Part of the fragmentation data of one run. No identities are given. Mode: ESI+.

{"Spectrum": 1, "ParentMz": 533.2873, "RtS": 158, "ms2": [[89.0528, 50], [127.0463, 12], [131.0493, 15], [146.0536, 11], [147.0663, 15], [147.1023, 12], [160.0730, 20], [172.1235, 11], [175.0378, 16], [177.0549, 26], [201.0497, 11], [205.1452, 11], [207.0651, 67], [217.0813, 11], [221.1484, 12], [226.1822, 13], [254.0096, 11], [303.0905, 28], [303.2366, 14], [308.0989, 12], [321.2393, 21], [328.2224, 11], [335.0945, 11], [339.2518, 20], [359.8250, 12], [367.0817, 12], [367.1198, 29], [385.1307, 15], [386.1300, 14], [409.1267, 11], [512.1611, 12], [517.3181, 53], [518.3418, 26], [531.2093, 18], [531.2590, 16], [533.2883, 100]]}

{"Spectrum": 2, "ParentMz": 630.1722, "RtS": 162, "ms2": [[85.0240, 14], [129.0511, 20], [147.0641, 9], [153.0168, 24], [177.0553, 14], [178.0567, 7], [179.0345, 4], [201.0051, 4], [210.0222, 4], [219.0268, 6], [235.9973, 4], [253.0042, 4], [303.0880, 100], [304.0905, 17], [305.1066, 4], [317.0826, 4], [325.0708, 8], [331.1034, 18], [332.0897, 4], [359.0421, 5], [359.0699, 4], [377.0541, 19], [395.0663, 14], [431.1385, 8], [449.1467, 13], [465.1385, 24], [476.1193, 89], [477.1121, 13], [478.1374, 5], [479.1306, 7], [483.1183, 4], [504.1106, 4], [521.1092, 7], [627.3576, 78], [628.3623, 23], [630.1711, 50]]}

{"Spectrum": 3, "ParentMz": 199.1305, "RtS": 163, "ms2": [[105.0648, 5], [124.0828, 5], [141.0903, 5], [153.1295, 6], [153.1613, 6], [181.1279, 5], [199.1313, 100]]}

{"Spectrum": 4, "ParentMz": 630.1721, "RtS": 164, "ms2": [[85.0256, 17], [129.0527, 13], [147.0611, 9], [153.0170, 12], [177.0542, 12], [179.0331, 5], [219.0122, 3], [237.0313, 4], [301.0734, 9], [302.0745, 4], [303.0874, 100], [304.0887, 25], [331.1028, 9], [344.0214, 4], [345.1021, 5], [359.0473, 9], [377.0559, 17], [395.0692, 11], [413.1277, 5], [419.0679, 6], [431.1263, 5], [449.1486, 18], [450.1483, 4], [463.1246, 5], [465.1393, 24], [466.1480, 6], [475.1012, 4], [476.1203, 99], [477.1130, 15], [479.1338, 4], [483.1066, 4], [609.1835, 6], [611.1874, 5], [627.3580, 75], [628.3600, 27], [630.1732, 60]]}

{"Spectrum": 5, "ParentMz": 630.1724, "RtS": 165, "ms2": [[85.0253, 11], [129.0512, 9], [147.0636, 16], [153.0168, 12], [177.0563, 9], [179.0309, 4], [195.0278, 3], [201.0497, 3], [203.0218, 4], [253.0010, 3], [269.0362, 3], [301.0677, 5], [303.0871, 100], [304.0897, 21], [305.0971, 5], [325.0766, 3], [331.0631, 3], [331.0991, 12], [344.0154, 3], [359.0499, 9], [377.0607, 16], [395.0346, 3], [395.0671, 15], [413.1325, 4], [419.0659, 4], [431.1346, 6], [449.1497, 7], [465.1423, 13], [466.1439, 4], [476.1158, 75], [477.1196, 12], [483.1147, 7], [503.0924, 4], [627.3587, 53], [628.3577, 24], [630.1701, 39]]}

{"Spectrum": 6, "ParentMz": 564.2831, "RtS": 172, "ms2": [[99.0393, 7], [121.0622, 17], [121.1008, 4], [122.0675, 4], [125.0540, 4], [127.0348, 4], [145.0981, 5], [149.0533, 4], [151.0730, 5], [152.1058, 7], [159.1247, 6], [172.0892, 4], [173.0971, 5], [175.0853, 4], [177.0554, 21], [178.0616, 6], [187.1116, 11], [188.1233, 4], [205.1231, 5], [206.1154, 4], [215.1050, 12], [233.1150, 6], [241.1005, 4], [300.1220, 5], [309.1039, 5], [313.0720, 12], [321.1777, 4], [347.0692, 5], [347.0906, 4], [369.0870, 4], [382.2937, 4], [433.1325, 4], [548.1494, 4], [562.3116, 6], [562.3540, 4], [564.2814, 100]]}

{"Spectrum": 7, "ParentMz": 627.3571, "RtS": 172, "ms2": [[81.0660, 3], [121.0986, 5], [122.0143, 2], [135.1124, 3], [137.1317, 3], [139.1114, 6], [147.0403, 3], [153.1263, 3], [168.1210, 2], [169.1218, 6], [175.0429, 6], [187.1129, 2], [207.0665, 16], [208.0690, 3], [237.2151, 3], [289.2570, 4], [296.2760, 2], [303.0878, 4], [305.2486, 6], [307.2654, 12], [308.2652, 2], [309.0912, 2], [317.0687, 17], [318.0766, 7], [319.0781, 4], [323.2623, 6], [341.2670, 7], [351.0298, 2], [352.1027, 2], [359.3062, 2], [361.3012, 3], [369.1241, 4], [377.0898, 3], [624.3968, 2], [625.2303, 2], [627.3612, 100]]}

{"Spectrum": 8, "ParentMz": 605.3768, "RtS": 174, "ms2": [[87.0392, 11], [89.0565, 52], [103.0707, 71], [119.0978, 10], [121.0989, 10], [124.0713, 9], [125.0605, 15], [133.0827, 73], [147.0376, 10], [147.0993, 68], [160.0755, 21], [173.0924, 14], [174.0773, 9], [175.0886, 11], [177.0542, 10], [177.1070, 34], [191.1263, 21], [207.0699, 16], [221.1421, 10], [239.0950, 11], [258.0521, 22], [283.1816, 13], [286.0513, 24], [301.0742, 69], [302.0468, 10], [309.1911, 16], [328.0518, 10], [334.1899, 10], [361.1121, 12], [463.0442, 10], [463.1263, 29], [485.2351, 9], [518.0984, 9], [602.2463, 13], [603.2909, 52], [605.3810, 100]]}

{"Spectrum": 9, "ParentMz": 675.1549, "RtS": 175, "ms2": [[127.0363, 6], [177.0500, 3], [185.0444, 4], [189.0566, 3], [207.0674, 3], [245.1092, 3], [280.1545, 2], [317.1118, 2], [329.0875, 32], [330.0925, 4], [332.0494, 5], [347.0769, 21], [348.0840, 4], [349.1303, 7], [350.1289, 3], [353.0324, 19], [354.1642, 3], [368.0488, 8], [369.0573, 7], [370.0764, 3], [421.0392, 9], [422.0370, 4], [425.1209, 3], [449.1959, 2], [489.0624, 3], [510.1393, 3], [547.0717, 4], [557.1635, 3], [565.0809, 3], [607.0997, 4], [615.1232, 3], [654.1714, 3], [671.3885, 22], [672.3887, 25], [673.3873, 9], [675.1596, 100]]}

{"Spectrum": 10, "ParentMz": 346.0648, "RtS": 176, "ms2": [[90.0553, 25], [110.9744, 32], [122.0334, 25], [145.0276, 27], [149.0565, 45], [157.0175, 28], [165.0943, 25], [171.0626, 27], [177.0207, 34], [177.1050, 28], [179.0810, 35], [191.0040, 38], [199.0613, 41], [205.0702, 38], [219.0215, 26], [220.0258, 40], [222.1223, 25], [223.1324, 66], [245.1200, 41], [261.0273, 44], [266.0893, 33], [278.1263, 28], [287.1314, 33], [297.1071, 40], [307.7894, 38], [316.0767, 38], [319.0688, 27], [324.0748, 51], [325.0869, 29], [332.0335, 31], [332.0588, 67], [333.0739, 34], [336.6943, 43], [342.1165, 26], [344.1761, 58], [346.0616, 100]]}

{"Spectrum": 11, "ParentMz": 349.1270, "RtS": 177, "ms2": [[82.0690, 7], [89.0580, 21], [103.0745, 6], [115.0491, 10], [126.9989, 22], [129.0440, 8], [131.0026, 8], [133.0829, 7], [151.0969, 8], [153.0181, 7], [158.9987, 6], [164.0698, 6], [164.9147, 6], [165.0342, 8], [173.0562, 5], [177.0572, 14], [178.9847, 8], [179.0043, 8], [181.1016, 7], [245.1168, 52], [246.1208, 11], [255.1360, 6], [279.0968, 7], [297.1045, 7], [305.0383, 13], [309.0168, 8], [317.0667, 11], [318.7098, 9], [323.1327, 8], [325.0779, 10], [329.1840, 6], [331.0531, 8], [332.0358, 7], [347.0807, 13], [347.1877, 18], [349.1309, 100]]}

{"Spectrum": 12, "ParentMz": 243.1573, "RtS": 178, "ms2": [[121.0946, 5], [136.9172, 4], [137.0387, 2], [165.0941, 5], [174.9919, 5], [178.9763, 4], [198.9893, 3], [201.0980, 5], [201.2494, 2], [210.1210, 3], [243.1549, 100]]}

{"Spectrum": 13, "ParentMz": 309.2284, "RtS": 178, "ms2": [[115.0710, 24], [116.8378, 7], [117.0465, 5], [117.0880, 100], [118.0897, 18], [129.1014, 11], [133.1024, 12], [144.0402, 15], [145.0483, 9], [150.0572, 11], [151.1435, 7], [167.1542, 11], [173.1212, 5], [175.1311, 23], [193.1472, 11], [194.0522, 6], [200.0302, 8], [204.1357, 10], [205.0683, 7], [206.8139, 7], [207.0617, 8], [222.0348, 8], [233.1629, 8], [239.9408, 7], [244.1166, 5], [249.0388, 7], [251.1915, 7], [258.0860, 9], [263.1001, 5], [264.0733, 9], [269.2416, 7], [284.0361, 12], [291.1229, 14], [300.1135, 11], [301.1009, 6], [307.1752, 6]]}

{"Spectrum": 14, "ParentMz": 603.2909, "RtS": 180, "ms2": [[85.0255, 4], [99.0415, 5], [121.0609, 4], [127.0377, 8], [142.0620, 4], [146.0595, 5], [146.0778, 5], [148.0727, 12], [159.1107, 8], [160.0752, 45], [161.0985, 5], [173.0435, 4], [173.0970, 12], [174.1069, 4], [177.0550, 6], [187.1111, 23], [188.1107, 5], [191.0644, 4], [191.1148, 11], [195.0670, 4], [195.1749, 5], [201.1418, 4], [233.1162, 10], [240.1257, 4], [268.1395, 4], [303.2126, 5], [305.2626, 5], [347.0800, 5], [393.1675, 4], [413.1742, 7], [441.1264, 4], [464.1737, 5], [476.6518, 4], [491.1412, 5], [586.2072, 5], [603.2919, 100]]}

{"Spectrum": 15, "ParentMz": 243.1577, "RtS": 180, "ms2": [[85.0571, 5], [149.0067, 5], [176.0468, 6], [179.1396, 6], [183.1399, 4], [212.0612, 8], [234.0686, 7], [241.1414, 9], [243.1566, 100]]}

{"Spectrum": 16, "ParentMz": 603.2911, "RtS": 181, "ms2": [[125.0584, 5], [142.0645, 4], [145.0995, 5], [146.0611, 7], [147.0797, 5], [148.0729, 10], [149.0212, 5], [159.1124, 6], [160.0769, 22], [165.0895, 4], [171.0735, 4], [173.0974, 6], [174.0585, 6], [175.0410, 6], [187.1192, 7], [191.1144, 5], [192.1199, 5], [201.1702, 5], [207.0699, 6], [215.1071, 5], [217.0832, 4], [227.0638, 5], [229.0679, 5], [232.1015, 5], [247.1383, 5], [263.0752, 5], [265.1282, 4], [276.1132, 4], [289.1212, 5], [303.2203, 5], [373.1451, 6], [377.0489, 4], [413.1856, 5], [420.1966, 4], [601.2454, 11], [603.2917, 100]]}

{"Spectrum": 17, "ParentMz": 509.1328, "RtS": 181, "ms2": [[103.0668, 5], [109.0226, 4], [145.0296, 5], [147.0383, 4], [165.0896, 7], [174.0008, 4], [175.0359, 4], [177.0573, 7], [187.0831, 5], [191.0822, 25], [203.0307, 5], [207.0644, 17], [208.0721, 5], [213.0476, 4], [216.0744, 4], [245.1298, 5], [250.9722, 4], [258.2195, 4], [307.1295, 14], [314.1248, 4], [332.1175, 4], [345.1825, 6], [364.0800, 4], [369.1250, 4], [369.1450, 5], [377.0596, 10], [389.1737, 8], [395.0571, 4], [414.1041, 5], [415.1603, 4], [433.1630, 8], [451.1740, 22], [494.1789, 100], [495.1783, 27], [506.7190, 4], [509.1364, 17]]}

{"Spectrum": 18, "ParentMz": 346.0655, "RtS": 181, "ms2": [[89.0553, 8], [102.0654, 7], [103.0757, 7], [109.0289, 8], [133.0825, 15], [138.1351, 7], [144.0766, 7], [155.0017, 7], [163.0249, 13], [166.1633, 8], [169.0061, 7], [177.1124, 17], [182.0728, 9], [193.0422, 10], [210.1180, 10], [218.1018, 8], [224.0450, 7], [229.0446, 10], [232.1160, 8], [234.1082, 10], [237.0128, 8], [251.0844, 7], [255.0418, 8], [273.1667, 24], [298.1628, 8], [324.0656, 32], [331.0490, 8], [332.0567, 20], [332.9349, 7], [333.0537, 11], [336.1987, 9], [344.1755, 100], [346.0675, 25]]}

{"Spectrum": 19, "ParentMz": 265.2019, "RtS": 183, "ms2": [[75.0352, 10], [81.0697, 13], [105.0322, 9], [117.0887, 100], [118.0950, 14], [119.0871, 10], [123.0424, 10], [123.1119, 11], [137.0934, 11], [147.1199, 8], [149.1051, 11], [153.1123, 7], [161.0664, 13], [175.1273, 14], [207.1005, 7], [209.1517, 9], [220.0761, 11], [221.1190, 16], [233.1724, 10], [259.0844, 7], [265.2057, 42]]}

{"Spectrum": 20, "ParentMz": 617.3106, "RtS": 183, "ms2": [[105.0672, 12], [119.0781, 12], [121.0634, 12], [128.0579, 20], [129.0521, 14], [133.0570, 26], [145.0230, 20], [149.1170, 14], [153.0188, 18], [159.1155, 12], [161.0778, 12], [169.1033, 17], [207.0635, 28], [222.1239, 17], [233.0803, 13], [233.1281, 14], [235.1562, 13], [283.0942, 18], [285.0321, 15], [291.1480, 14], [311.1616, 15], [317.0651, 22], [322.1367, 12], [324.1113, 12], [359.0975, 14], [383.2283, 17], [390.2023, 13], [391.0284, 17], [416.1657, 17], [457.2307, 17], [468.7869, 12], [487.0500, 12], [547.0850, 14], [562.3138, 18], [575.2961, 12], [617.3151, 100]]}

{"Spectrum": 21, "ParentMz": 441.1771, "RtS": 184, "ms2": [[109.0983, 5], [115.0693, 7], [130.0621, 5], [159.1231, 7], [163.0731, 5], [177.1132, 6], [216.0581, 5], [227.0529, 5], [232.1348, 9], [237.0238, 10], [239.0233, 5], [245.0675, 5], [271.0727, 8], [287.0411, 10], [289.0546, 24], [317.1805, 5], [324.0935, 5], [325.8253, 5], [341.0956, 6], [345.0854, 8], [347.0464, 5], [347.1246, 6], [358.1776, 6], [371.1353, 5], [379.1736, 6], [380.1241, 6], [380.2071, 5], [389.1535, 7], [397.1846, 13], [398.1498, 5], [423.1531, 5], [424.1731, 7], [427.1226, 10], [434.1215, 6], [439.2336, 18], [441.1738, 100]]}

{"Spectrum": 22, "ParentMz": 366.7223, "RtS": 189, "ms2": [[89.0559, 42], [93.0659, 27], [103.0558, 33], [103.0745, 100], [109.0313, 25], [117.0276, 29], [127.0358, 24], [163.0231, 25], [169.0847, 24], [175.0407, 52], [175.0920, 30], [177.0543, 28], [177.1099, 25], [191.1205, 26], [195.1075, 25], [205.0817, 26], [205.1019, 33], [207.0635, 68], [217.1196, 44], [217.1418, 37], [232.1291, 25], [245.1313, 30], [249.1169, 26], [275.1379, 26], [276.1166, 24], [283.1404, 28], [283.1844, 26], [286.0825, 24], [329.1379, 25], [344.1110, 26], [344.1838, 38], [358.2132, 45]]}

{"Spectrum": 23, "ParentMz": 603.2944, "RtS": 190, "ms2": [[81.0298, 10], [95.0478, 9], [133.0524, 11], [133.0966, 9], [137.0942, 14], [143.0683, 9], [159.0705, 10], [160.0756, 17], [177.1278, 10], [186.0556, 11], [188.0869, 11], [203.1796, 11], [207.0706, 20], [217.9558, 11], [219.0233, 10], [245.9794, 9], [251.0294, 10], [255.0667, 9], [329.0644, 13], [338.1118, 11], [356.0943, 10], [359.1149, 12], [361.2634, 9], [379.1688, 14], [439.1821, 11], [442.2436, 9], [444.6985, 10], [473.0859, 9], [494.1950, 9], [494.2430, 9], [550.2200, 12], [559.2407, 9], [579.1512, 9], [600.2550, 10], [601.2901, 23], [603.2909, 100]]}

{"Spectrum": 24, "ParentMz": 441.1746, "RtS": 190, "ms2": [[87.0399, 5], [87.9958, 5], [102.0610, 8], [124.9944, 6], [127.0355, 6], [144.0956, 5], [153.1291, 5], [175.1247, 6], [177.1225, 6], [191.1044, 10], [195.1413, 5], [199.1323, 5], [200.1328, 7], [231.0386, 7], [244.0624, 6], [253.0383, 6], [289.0495, 13], [301.1930, 5], [303.1451, 5], [308.0810, 7], [318.1204, 10], [327.1722, 9], [331.1646, 6], [332.0539, 5], [338.0789, 12], [349.0834, 6], [356.1832, 7], [369.0777, 6], [397.1796, 6], [400.1252, 8], [410.7332, 8], [419.9842, 8], [421.1122, 6], [439.1573, 12], [439.1875, 5], [441.1743, 100]]}

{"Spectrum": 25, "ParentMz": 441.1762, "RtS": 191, "ms2": [[89.0642, 6], [98.9716, 10], [106.0362, 6], [111.0428, 5], [133.0806, 8], [134.0301, 5], [147.1101, 5], [163.1134, 5], [177.0516, 8], [179.0638, 10], [182.1137, 6], [198.0406, 7], [212.9814, 5], [213.9922, 5], [225.0836, 10], [250.1732, 5], [253.0650, 5], [269.1715, 21], [289.0637, 5], [327.1136, 5], [350.1735, 5], [355.1667, 5], [355.1903, 5], [355.9984, 6], [397.1913, 5], [398.0985, 5], [399.0951, 5], [399.2664, 6], [418.1607, 7], [421.2080, 7], [423.2270, 5], [425.3867, 5], [430.0587, 5], [439.2278, 5], [439.2701, 6], [441.1735, 100]]}

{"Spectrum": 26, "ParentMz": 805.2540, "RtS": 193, "ms2": [[85.0254, 7], [135.1095, 6], [153.0149, 6], [165.0243, 5], [169.1165, 4], [213.0888, 10], [253.0847, 18], [255.0659, 13], [269.0408, 6], [270.0883, 24], [271.0908, 8], [279.0632, 7], [283.0938, 20], [284.0978, 11], [289.0688, 4], [297.0812, 22], [303.0564, 5], [329.1023, 100], [330.1085, 28], [331.1044, 8], [345.0882, 5], [355.1509, 5], [367.0786, 6], [369.0966, 5], [398.1371, 6], [403.1372, 4], [418.1750, 5], [468.3143, 4], [495.1420, 5], [497.1424, 25], [498.1505, 11], [539.1697, 5], [582.1290, 5], [721.3168, 5], [803.3569, 5], [803.4636, 87]]}

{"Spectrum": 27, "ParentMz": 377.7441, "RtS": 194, "ms2": [[89.0558, 76], [90.0606, 11], [102.0654, 10], [103.0710, 50], [111.0679, 11], [124.0784, 12], [133.0809, 63], [147.0609, 13], [147.0992, 52], [151.0799, 12], [155.0989, 16], [159.1140, 11], [162.1064, 11], [177.1130, 100], [184.1186, 11], [188.1030, 25], [190.1059, 10], [191.1260, 15], [195.1066, 10], [199.1412, 13], [221.1358, 11], [241.0902, 13], [254.0797, 13], [265.1650, 12], [283.1722, 13], [297.1921, 10], [346.1354, 10], [349.0784, 10], [351.1049, 19], [359.2057, 10], [369.2288, 13], [370.1314, 10], [371.2359, 10], [375.0884, 14], [375.2329, 27], [376.2220, 12]]}

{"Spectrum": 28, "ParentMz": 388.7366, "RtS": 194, "ms2": [[89.0245, 19], [89.0537, 100], [103.0719, 92], [117.0916, 19], [129.0713, 29], [133.0847, 32], [134.0943, 20], [145.1002, 21], [147.0957, 27], [151.0806, 63], [153.0614, 19], [158.9961, 21], [160.0847, 30], [161.0622, 21], [162.0633, 26], [165.1266, 24], [166.0891, 29], [173.0956, 79], [181.0811, 21], [188.1019, 76], [210.1163, 44], [217.1290, 25], [234.1218, 24], [256.1170, 24], [261.1466, 21], [263.0989, 25], [277.1073, 28], [300.1712, 26], [302.0533, 21], [312.0427, 21], [317.1052, 20], [350.0923, 21], [359.1672, 24], [366.1853, 22], [380.2180, 49], [386.1432, 26]]}

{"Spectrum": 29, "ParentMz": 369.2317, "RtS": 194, "ms2": [[89.0571, 89], [90.0605, 18], [91.0463, 13], [102.0628, 40], [103.0707, 18], [111.0535, 20], [111.0729, 15], [117.0885, 9], [124.0801, 40], [130.0504, 8], [133.0828, 100], [134.0880, 16], [146.0913, 19], [147.0427, 23], [155.1069, 17], [164.1757, 16], [175.0408, 12], [175.1316, 13], [175.1482, 15], [177.0507, 14], [181.0761, 13], [207.0646, 58], [221.1373, 34], [245.0014, 8], [247.0737, 15], [262.1474, 14], [266.0858, 15], [267.0987, 11], [277.1117, 13], [281.0560, 10], [283.1800, 17], [319.0837, 15], [326.1032, 13], [332.1370, 27], [349.2376, 9], [354.2543, 13]]}

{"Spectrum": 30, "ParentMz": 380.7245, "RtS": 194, "ms2": [[80.0470, 12], [89.0548, 18], [97.0611, 12], [103.0734, 43], [111.0697, 13], [130.9969, 10], [133.0844, 36], [144.0741, 18], [147.1000, 38], [151.0832, 100], [155.0988, 16], [166.0906, 29], [173.0956, 33], [195.1114, 21], [203.0740, 11], [209.0915, 15], [217.1214, 13], [231.1176, 10], [239.1528, 11], [261.0761, 11], [267.0402, 12], [278.1039, 10], [282.0285, 10], [285.0227, 11], [301.0523, 12], [305.1484, 10], [310.1826, 14], [313.1687, 11], [341.1602, 14], [343.1032, 11], [361.1856, 11], [364.0375, 13], [379.1242, 12]]}

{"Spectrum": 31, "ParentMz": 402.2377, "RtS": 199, "ms2": [[80.0495, 11], [89.0561, 66], [103.0723, 100], [104.0756, 28], [124.0779, 10], [127.0392, 17], [133.0836, 80], [134.0857, 28], [146.0958, 15], [147.1011, 11], [151.0840, 48], [166.0922, 20], [168.1032, 16], [173.0942, 26], [177.0252, 12], [177.1102, 68], [184.1171, 11], [188.1019, 17], [191.1509, 12], [195.1066, 18], [199.1228, 31], [201.0109, 11], [209.1436, 12], [210.1342, 10], [218.1267, 11], [221.1381, 15], [239.1408, 11], [263.1031, 11], [283.1778, 16], [302.0533, 11], [317.0613, 37], [318.0746, 28], [338.0373, 11], [344.0930, 12], [367.1888, 12], [391.0284, 15]]}

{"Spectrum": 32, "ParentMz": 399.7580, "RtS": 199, "ms2": [[81.0629, 13], [89.0562, 84], [102.0648, 38], [103.0704, 29], [123.1082, 14], [133.0838, 91], [141.0500, 13], [146.0911, 15], [147.1006, 46], [155.0998, 35], [161.0806, 14], [165.1109, 14], [166.0492, 16], [175.0370, 13], [175.0739, 13], [175.0965, 14], [177.1123, 100], [178.1099, 13], [188.1050, 13], [199.1240, 13], [215.1426, 12], [217.1218, 23], [219.1232, 29], [221.1426, 21], [244.1534, 17], [247.1505, 17], [283.1832, 14], [289.0367, 12], [349.0880, 16], [372.0737, 22], [383.2667, 12], [388.1036, 15], [391.2368, 13]]}

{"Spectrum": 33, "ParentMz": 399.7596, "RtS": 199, "ms2": [[85.0375, 10], [89.0558, 95], [102.0626, 13], [103.0706, 44], [117.0894, 12], [129.0720, 13], [131.0688, 11], [133.0831, 100], [135.1149, 12], [140.0922, 14], [144.0735, 11], [147.0975, 50], [148.1059, 18], [151.0818, 14], [155.0981, 16], [162.0549, 13], [164.0434, 10], [166.0888, 14], [173.0911, 15], [175.0957, 11], [177.1117, 61], [195.1027, 13], [199.1286, 49], [221.1396, 34], [235.1533, 18], [239.1387, 20], [267.1573, 11], [317.0665, 33], [327.2119, 12], [340.1362, 14], [347.0678, 11], [347.0941, 12], [348.0783, 10], [356.7343, 11], [372.1190, 12], [392.7509, 14]]}

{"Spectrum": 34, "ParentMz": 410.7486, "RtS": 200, "ms2": [[121.1033, 32], [129.0689, 27], [133.0829, 45], [134.0873, 34], [147.1007, 36], [155.0960, 21], [160.0895, 25], [173.0929, 25], [175.1318, 20], [177.1138, 100], [191.1337, 22], [207.0500, 21], [210.1144, 32], [215.1373, 25], [221.0938, 20], [226.0690, 22], [233.0399, 20], [237.0266, 26], [239.1452, 25], [247.0853, 21], [251.0817, 35], [254.1328, 35], [261.1446, 64], [269.1479, 23], [274.0618, 21], [309.1889, 24], [351.1068, 22], [358.7126, 25], [374.0957, 21], [391.2184, 25], [402.2361, 32], [402.7387, 27], [409.2114, 25]]}

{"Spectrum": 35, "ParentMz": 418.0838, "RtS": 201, "ms2": [[101.0539, 46], [103.0383, 69], [105.0160, 69], [115.0260, 54], [123.1217, 52], [127.0360, 80], [135.1205, 46], [145.0480, 44], [147.0256, 41], [149.0547, 41], [153.0202, 54], [161.1314, 52], [177.0402, 41], [181.0383, 43], [192.0642, 43], [198.0222, 46], [201.1773, 43], [202.0974, 81], [209.0920, 59], [225.0894, 48], [239.0022, 48], [252.0955, 72], [256.0448, 43], [261.0883, 43], [265.0861, 56], [325.0560, 56], [332.0515, 43], [339.1428, 56], [340.2122, 56], [346.0637, 100], [347.0792, 94], [348.0910, 56], [357.1173, 46], [367.0708, 43], [385.0307, 46], [386.1433, 54]]}

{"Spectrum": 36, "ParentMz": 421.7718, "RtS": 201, "ms2": [[85.0250, 20], [89.0540, 33], [103.0717, 32], [124.0803, 13], [133.0825, 51], [139.1453, 12], [144.0779, 13], [147.1086, 17], [151.0810, 16], [155.0966, 16], [167.0731, 14], [177.1048, 19], [184.1022, 13], [199.1252, 29], [201.0739, 13], [213.0898, 15], [215.1442, 19], [219.0501, 18], [220.0223, 14], [221.1384, 21], [241.0678, 13], [247.0493, 19], [249.0565, 29], [254.1413, 18], [259.0617, 13], [263.1545, 13], [337.7155, 16], [341.0641, 12], [343.0508, 13], [343.0984, 14], [381.0773, 13], [392.3394, 14], [419.2654, 100], [420.0698, 12], [420.2182, 64], [420.2674, 31]]}

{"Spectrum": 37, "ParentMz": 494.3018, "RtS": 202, "ms2": [[83.0450, 8], [89.0541, 21], [97.0611, 15], [102.0645, 8], [133.0829, 11], [143.0005, 7], [144.9893, 7], [145.0296, 11], [147.0988, 7], [155.0986, 9], [165.0889, 6], [171.1042, 7], [177.0324, 7], [177.0544, 100], [177.1158, 8], [178.0568, 26], [189.1611, 6], [191.0350, 8], [199.1237, 8], [203.9959, 8], [206.0486, 6], [221.1456, 18], [227.9692, 8], [229.2123, 8], [259.1586, 8], [265.1400, 6], [314.2809, 8], [315.1026, 6], [358.1545, 7], [368.1355, 11], [374.0412, 8], [409.1039, 7], [455.1166, 8], [459.1271, 8], [486.1289, 8], [492.1855, 16]]}

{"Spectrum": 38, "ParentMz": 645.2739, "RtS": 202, "ms2": [[127.0883, 2], [133.0884, 3], [136.0456, 2], [153.0182, 3], [189.0267, 2], [201.0363, 2], [207.0627, 2], [250.0939, 3], [259.0736, 4], [267.0620, 2], [277.1794, 2], [279.1089, 2], [281.1385, 3], [303.1344, 3], [308.1244, 2], [317.0695, 2], [325.1194, 3], [331.1141, 3], [335.1077, 2], [337.0470, 2], [345.1183, 2], [349.0667, 3], [361.2811, 2], [381.2411, 2], [392.1231, 2], [473.1608, 2], [476.1816, 3], [483.2236, 13], [484.2262, 3], [485.2231, 3], [546.1392, 2], [599.2939, 2], [642.2503, 2], [642.3329, 3], [643.2673, 4], [645.2728, 100]]}

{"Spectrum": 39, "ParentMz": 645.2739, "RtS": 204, "ms2": [[119.0827, 1], [127.0295, 2], [160.0788, 2], [178.0562, 2], [179.0744, 3], [185.1721, 1], [222.1200, 1], [243.1068, 3], [250.0943, 3], [251.1265, 2], [259.0892, 1], [281.1779, 2], [283.1808, 2], [283.2059, 2], [285.1422, 1], [303.1329, 2], [317.0412, 1], [325.1176, 1], [331.1267, 8], [331.6602, 1], [337.1730, 2], [347.0939, 2], [377.1800, 2], [379.2904, 1], [444.1043, 2], [474.1787, 2], [481.1262, 2], [483.2202, 16], [484.2138, 4], [485.2275, 2], [603.3076, 2], [642.2610, 2], [642.3474, 1], [643.2490, 1], [643.2959, 2], [645.2748, 100]]}

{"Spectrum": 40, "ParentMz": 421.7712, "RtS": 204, "ms2": [[84.0384, 12], [89.0548, 52], [102.0609, 16], [103.0720, 100], [104.0787, 22], [105.0275, 21], [107.0690, 14], [124.0774, 16], [127.0373, 15], [133.0808, 35], [135.1030, 10], [137.0962, 13], [140.0882, 11], [144.0756, 28], [147.0926, 20], [151.0817, 10], [155.0868, 15], [164.0719, 12], [173.0994, 44], [177.0522, 17], [177.1065, 31], [187.0843, 11], [191.1262, 18], [199.1328, 30], [219.1289, 16], [228.1450, 12], [257.0840, 13], [265.1729, 12], [279.1848, 14], [301.0954, 14], [323.2104, 12], [368.1723, 11], [369.1090, 13], [419.2651, 46], [420.2630, 19], [421.7749, 19]]}

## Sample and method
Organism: Citrus sinensis
Mass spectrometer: maXis 4G
Study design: Leaf tissues from one branch of a Bridal Sachet sweet orange plant were sampled for a 3D leaf metabolite mapping experiment. Healthy and HLB (citrus greening)-infected plants were sampled.
Run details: extract: ethanol (100%); material: leaf
Study: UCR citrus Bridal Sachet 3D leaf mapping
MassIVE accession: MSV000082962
